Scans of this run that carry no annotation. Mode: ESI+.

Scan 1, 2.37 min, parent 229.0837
# 33-100%
125.0453 / 181.0770 / 183.0719
# 8-33%
153.0796 / 158.0740
# 0-8%
70.0318 / 84.0137 / 84.0509 / 86.0648 / 115.0271 / 118.0388 / 124.9942 / 126.0464 / 130.0395 / 134.9984 / 142.0416 / 143.0499 / 144.0576 / 146.0354 / 154.0427 / 156.0578 / 157.0650 / 159.0747 / 167.0446 / 168.0579 / 182.0794 / 184.0757 / 229.0811

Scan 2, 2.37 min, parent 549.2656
# 33-100%
70.0316 / 115.0597 / 127.0609 / 129.0769 / 155.0588 / 171.0557 / 181.0767 / 209.0749 / 226.1019 / 229.1021 / 286.1273
# 8-33%
86.0292 / 86.0657 / 120.0546 / 143.0578 / 143.0932 / 169.0761 / 187.0874 / 189.0679 / 198.1046 / 212.0871 / 212.1222 / 227.1037 / 268.1167 / 306.1327 / 323.1609 / 324.1451 / 341.1725

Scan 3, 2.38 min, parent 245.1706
# 33-100%
86.0658
# 8-33%
70.0333 / 103.0251 / 120.0548 / 130.0251 / 154.0505
# 0-8%
69.0359 / 84.0133 / 84.0492 / 87.0687 / 91.0243 / 98.0302 / 110.0427 / 115.0605 / 121.0596 / 125.0428 / 132.0784 / 139.0620 / 146.0392 / 150.9485 / 153.0409 / 158.0731 / 169.0573 / 171.0689 / 197.0505 / 228.0847

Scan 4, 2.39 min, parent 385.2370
# 33-100%
116.0438 / 173.0714
# 8-33%
70.0318 / 72.0477 / 86.0658 / 174.0744 / 185.1450 / 213.1421
# 0-8%
84.0135 / 84.0495 / 86.0296 / 110.0435 / 115.0593 / 117.0474 / 120.0548 / 127.0609 / 129.0773 / 143.0581 / 143.0947 / 155.0596 / 167.0605 / 171.0918 / 181.0783 / 186.1490 / 195.0595 / 244.1512 / 286.1628 / 296.1487

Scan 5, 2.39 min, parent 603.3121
# 33-100%
244.1138
# 8-33%
70.0318 / 136.0509 / 147.0531 / 169.1126 / 197.1097 / 245.1170 / 407.1859 / 603.3130
# 0-8%
115.0595 / 127.0612 / 129.0775 / 130.0246 / 143.0569 / 155.0591 / 171.0557 / 187.0880 / 189.0675 / 198.1120 / 226.1028 / 227.0869 / 233.1123 / 261.1095 / 342.1708 / 360.1825 / 408.1867 / 457.2399 / 504.2411

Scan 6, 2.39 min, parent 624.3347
# 33-100%
622.0286
# 8-33%
454.2249 / 540.0040
# 0-8%
127.0612 / 155.0593 / 171.0553 / 187.0882 / 244.1144 / 268.1167 / 331.9440 / 351.9518 / 357.1678 / 393.9638 / 413.9711 / 415.9657 / 455.2275 / 455.9823 / 475.9898 / 477.9846 / 511.2477 / 541.0061 / 558.0148 / 624.3359

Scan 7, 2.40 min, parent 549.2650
# 33-100%
70.0315 / 115.0595 / 127.0612 / 155.0593 / 171.0551 / 181.0775 / 209.0738 / 226.1024 / 229.1019 / 286.1269
# 8-33%
86.0292 / 86.0655 / 120.0541 / 129.0771 / 143.0581 / 143.0945 / 172.0878 / 183.1300 / 189.0672 / 198.1055 / 212.1219 / 227.0960 / 242.0985 / 244.1129 / 268.1185 / 323.1627 / 324.1461 / 341.1726

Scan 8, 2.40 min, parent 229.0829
# 33-100%
125.0452 / 181.0770 / 183.0718
# 8-33%
153.0793 / 184.0750
# 0-8%
70.0319 / 84.0130 / 84.0490 / 98.0315 / 103.0258 / 115.0273 / 118.0389 / 122.9957 / 124.9921 / 126.0489 / 129.0756 / 130.0399 / 135.0002 / 136.9951 / 142.0414 / 144.0589 / 158.0714 / 168.0490 / 170.0389 / 182.0773 / 185.0815 / 211.0682 / 229.0800

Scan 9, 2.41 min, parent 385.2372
# 33-100%
116.0437 / 173.0712
# 8-33%
70.0320 / 72.0479 / 86.0655 / 127.0608 / 174.0738 / 185.1448
# 0-8%
84.0498 / 86.0297 / 110.0435 / 115.0602 / 117.0469 / 120.0544 / 129.0764 / 147.0889 / 155.0580 / 167.0601 / 171.0564 / 181.0777 / 186.1487 / 195.0574 / 196.0424 / 213.1422 / 217.1164 / 244.1499 / 286.1646 / 296.1489

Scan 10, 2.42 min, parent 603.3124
# 33-100%
244.1140
# 8-33%
136.0510 / 147.0532 / 169.1122 / 197.1098 / 245.1169 / 407.1854 / 603.3123
# 0-8%
70.0320 / 115.0600 / 127.0612 / 129.0779 / 130.0250 / 143.0578 / 155.0594 / 171.0559 / 189.0675 / 198.1118 / 226.1033 / 227.0857 / 233.1123 / 261.1099 / 342.1721 / 360.1837 / 408.1886 / 457.2404 / 504.2426 / 505.2435

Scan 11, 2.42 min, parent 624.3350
# 33-100%
622.0286
# 8-33%
454.2249 / 540.0036
# 0-8%
70.0318 / 127.0608 / 155.0589 / 171.0554 / 187.0884 / 244.1142 / 268.1163 / 331.9438 / 351.9517 / 357.1680 / 393.9638 / 413.9710 / 415.9657 / 455.2276 / 455.9822 / 475.9894 / 477.9850 / 511.2480 / 541.0045 / 558.0152 / 624.3362

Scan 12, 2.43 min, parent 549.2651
# 33-100%
70.0319 / 115.0599 / 127.0608 / 129.0767 / 143.0579 / 155.0591 / 171.0553 / 189.0678 / 209.0743 / 226.1020
# 8-33%
86.0292 / 86.0650 / 120.0543 / 143.0944 / 169.0768 / 181.0769 / 183.1292 / 187.0517 / 187.0879 / 198.1053 / 212.1217 / 229.1023 / 244.1131 / 244.1506 / 268.1158 / 286.1264 / 343.1490 / 382.2011

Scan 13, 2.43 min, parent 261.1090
# 33-100%
120.0542
# 8-33%
86.0290 / 103.0255 / 160.0896 / 170.0472 / 187.1031
# 0-8%
68.0156 / 70.0312 / 84.0508 / 91.0239 / 98.9466 / 110.0434 / 114.0283 / 116.0437 / 116.9572 / 121.0577 / 129.0762 / 130.0399 / 134.9715 / 148.0520 / 152.0334 / 158.0732 / 170.0751 / 171.0524 / 171.0779 / 215.0994 / 233.1160 / 261.1101

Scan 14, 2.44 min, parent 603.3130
# 33-100%
244.1142
# 8-33%
136.0512 / 147.0530 / 169.1124 / 197.1098 / 245.1173 / 407.1859 / 603.3125
# 0-8%
70.0318 / 115.0595 / 127.0608 / 129.0772 / 130.0247 / 155.0587 / 170.1161 / 171.0558 / 189.0677 / 198.1118 / 227.0867 / 233.1127 / 246.1183 / 261.1093 / 342.1716 / 360.1840 / 408.1889 / 457.2404 / 504.2415 / 505.2444

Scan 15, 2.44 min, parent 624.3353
# 33-100%
622.0288
# 8-33%
454.2249 / 540.0040
# 0-8%
70.0318 / 127.0613 / 155.0594 / 171.0552 / 187.0882 / 244.1144 / 268.1158 / 325.1402 / 331.9435 / 351.9516 / 357.1685 / 358.1714 / 393.9636 / 413.9714 / 415.9658 / 455.2277 / 455.9834 / 475.9892 / 477.9852 / 511.2486 / 541.0078 / 558.0145 / 624.3356

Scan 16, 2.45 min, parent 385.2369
# 33-100%
116.0439 / 173.0712
# 8-33%
70.0318 / 72.0476 / 86.0659 / 127.0607 / 129.0773 / 174.0747 / 185.1449
# 0-8%
84.0498 / 86.0294 / 110.0441 / 115.0593 / 117.0470 / 120.0547 / 143.0580 / 143.0945 / 147.0906 / 155.0606 / 167.0598 / 171.0560 / 178.0311 / 186.1482 / 195.0600 / 213.1416 / 217.1140 / 244.1501 / 286.1651

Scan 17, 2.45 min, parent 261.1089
# 33-100%
120.0548
# 8-33%
103.0258 / 160.0901 / 170.0478 / 170.0758 / 187.1027
# 0-8%
68.0162 / 70.0313 / 84.0496 / 86.0291 / 91.0244 / 98.9469 / 110.0446 / 114.0284 / 116.0430 / 116.9596 / 121.0576 / 129.0760 / 130.0392 / 134.9724 / 136.0511 / 146.0358 / 152.0359 / 158.0727 / 171.0781 / 215.0996 / 233.1128 / 261.1075

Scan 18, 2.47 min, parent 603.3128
# 33-100%
244.1142
# 8-33%
70.0322 / 136.0511 / 147.0532 / 169.1126 / 197.1094 / 233.1127 / 245.1171 / 407.1851 / 603.3132
# 0-8%
86.0291 / 115.0596 / 127.0611 / 129.0772 / 130.0246 / 143.0575 / 155.0587 / 171.0556 / 189.0676 / 198.1114 / 226.1019 / 227.0861 / 261.1093 / 268.1166 / 342.1710 / 360.1830 / 408.1892 / 504.2404

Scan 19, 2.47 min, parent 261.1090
# 33-100%
120.0546
# 8-33%
70.0315 / 103.0258 / 160.0907 / 170.0474 / 187.1040
# 0-8%
68.0165 / 84.0495 / 86.0297 / 86.0656 / 91.0230 / 93.0399 / 98.9461 / 110.0439 / 116.0429 / 116.9609 / 121.0573 / 124.0396 / 129.0769 / 130.0406 / 136.0509 / 151.0279 / 152.0358 / 158.0731 / 170.0758 / 197.0848 / 215.1007 / 261.1080

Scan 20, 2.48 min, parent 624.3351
# 33-100%
622.0288
# 8-33%
540.0039
# 0-8%
127.0610 / 155.0589 / 171.0554 / 187.0879 / 268.1161 / 331.9443 / 351.9517 / 357.1680 / 393.9638 / 413.9711 / 415.9665 / 454.2244 / 455.2273 / 455.9835 / 475.9897 / 477.9856 / 541.0065 / 558.0153

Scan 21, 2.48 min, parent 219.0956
# 33-100%
120.0545
# 8-33%
103.0259 / 113.0078 / 128.0334 / 146.0729
# 0-8%
91.0238 / 93.0402 / 98.9458 / 104.0304 / 105.0411 / 118.0384 / 119.0473 / 121.0574 / 129.0440 / 130.0393 / 131.0262 / 131.0454 / 147.0773 / 174.0702 / 219.0972

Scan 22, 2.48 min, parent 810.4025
# 33-100%
414.1922 / 454.2252 / 511.2485 / 640.2941 / 810.4033
# 8-33%
70.0317 / 127.0610 / 155.0588 / 171.0552 / 187.0889 / 189.0682 / 244.1147 / 268.1159 / 286.1287 / 325.1411 / 339.1569 / 357.1681 / 415.1927 / 455.2273 / 470.2204 / 471.2229 / 509.2312 / 512.2516 / 624.2979 / 641.2966 / 679.3412
# 0-8%
143.0947 / 242.0990

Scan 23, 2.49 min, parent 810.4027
# 33-100%
414.1926 / 454.2248 / 640.2936 / 810.4032
# 8-33%
127.0611 / 155.0592 / 171.0546 / 187.0879 / 244.1142 / 268.1163 / 286.1278 / 325.1414 / 339.1565 / 357.1678 / 415.1912 / 455.2274 / 470.2207 / 471.2240 / 509.2328 / 511.2482 / 512.2501 / 624.3007 / 641.2953
# 0-8%
129.0771 / 143.0946 / 171.0918 / 189.0675 / 679.3399

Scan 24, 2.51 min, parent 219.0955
# 33-100%
120.0545
# 8-33%
103.0251 / 113.0077 / 128.0330 / 129.0447 / 146.0732
# 0-8%
72.0116 / 85.0091 / 86.0293 / 91.0250 / 92.9900 / 93.0395 / 98.9461 / 104.0276 / 105.0418 / 110.0424 / 115.0254 / 116.9597 / 117.0312 / 118.0366 / 119.0439 / 121.0594 / 131.0236 / 131.0482 / 147.0220 / 147.0759 / 174.0697 / 191.0977

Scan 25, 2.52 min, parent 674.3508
# 33-100%
244.1140
# 8-33%
147.0531 / 233.1125 / 245.1169 / 504.2419
# 0-8%
70.0318 / 115.0595 / 127.0607 / 129.0767 / 130.0242 / 143.0574 / 143.0942 / 155.0591 / 171.0555 / 171.0916 / 187.0878 / 189.0675 / 226.1024 / 227.0861 / 234.1155 / 242.0992 / 261.1093 / 268.1518 / 372.2167 / 407.1864 / 505.2445 / 506.2411 / 674.3497

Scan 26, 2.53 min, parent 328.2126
# 33-100%
229.1378
# 8-33%
70.0318 / 169.1123
# 0-8%
72.0480 / 84.0498 / 86.0284 / 86.0654 / 98.0316 / 103.0268 / 110.0439 / 115.0591 / 116.0447 / 119.0239 / 120.0543 / 127.0623 / 129.0768 / 136.0517 / 156.0562 / 158.0699 / 166.0765 / 169.0841 / 175.0960 / 183.1285 / 197.1086 / 201.1057 / 208.0927 / 230.1414 / 231.1464

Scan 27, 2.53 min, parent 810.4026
# 33-100%
127.0610 / 155.0586 / 171.0553 / 454.2252 / 810.4036
# 8-33%
70.0316 / 86.0287 / 129.0769 / 143.0580 / 187.0874 / 189.0679 / 226.1033 / 242.0991 / 244.1145 / 268.1154 / 285.1424 / 286.1275 / 325.1391 / 339.1560 / 357.1680 / 404.2074 / 415.1803 / 455.2263 / 511.2471 / 624.2983 / 640.2926 / 807.4008 / 808.4161

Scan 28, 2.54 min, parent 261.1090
# 33-100%
120.0544 / 170.0470
# 8-33%
86.0294 / 103.0261 / 107.0210 / 114.0268 / 136.0517 / 170.0757 / 190.1031 / 261.1094
# 0-8%
84.0499 / 91.0239 / 93.0389 / 98.9456 / 112.0509 / 116.0423 / 116.9599 / 119.0227 / 121.0584 / 131.0237 / 133.0400 / 135.0418 / 141.0414 / 142.0486 / 153.0413 / 169.0390 / 171.0483 / 233.1126

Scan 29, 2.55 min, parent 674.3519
# 33-100%
244.1141
# 8-33%
147.0531 / 233.1128 / 245.1170 / 261.1094 / 504.2415
# 0-8%
70.0318 / 120.0542 / 127.0612 / 130.0250 / 143.0945 / 155.0590 / 171.0559 / 171.0918 / 177.0817 / 187.0880 / 189.0678 / 205.0795 / 226.1028 / 227.0870 / 234.1154 / 262.1110 / 268.1519 / 372.2150 / 407.1860 / 505.2451 / 506.2403 / 674.3501

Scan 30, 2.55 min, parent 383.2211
# 33-100%
127.0611 / 155.0590
# 8-33%
70.0319 / 215.1214
# 0-8%
84.0493 / 86.0294 / 86.0657 / 110.0436 / 115.0593 / 116.0434 / 120.0543 / 128.0473 / 128.0639 / 129.0769 / 143.0574 / 143.0933 / 156.0611 / 169.1118 / 171.0548 / 171.0915 / 173.0721 / 183.1294 / 211.1268 / 216.1252 / 240.1553 / 255.1227 / 268.1531 / 272.1470

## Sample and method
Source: Bacillus sp.
Acquired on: impact HD
Study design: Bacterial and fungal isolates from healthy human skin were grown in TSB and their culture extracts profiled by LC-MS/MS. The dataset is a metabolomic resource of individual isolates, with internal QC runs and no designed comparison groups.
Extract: SPE HLB, 100% MeOH elution
Setting: human skin isolate
Material: culture extract of skin isolate
Medium: TSB
Study: Human Skin Microbiome Isolates
